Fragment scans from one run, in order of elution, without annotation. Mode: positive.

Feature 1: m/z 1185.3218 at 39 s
365.106 <999>;
335.033 <602>;
289.028 <47>;
267.045 <175>;
239.000 <38>;
177.014 <126>;
158.922 <87>;
138.055 <37>;
123.098 <39>

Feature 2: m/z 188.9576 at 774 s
188.958 <50>;
165.942 <111>;
147.931 <837>;
106.905 <999>

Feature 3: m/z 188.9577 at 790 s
188.958 <44>;
165.942 <105>;
147.931 <815>;
106.905 <999>

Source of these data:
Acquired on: Q Exactive
Sample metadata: method: reverse phase C18, positive ESI, Q Exactive; material: Cheese; extract: methanol-water 1:1
Dataset: Burger ingredients common human diet
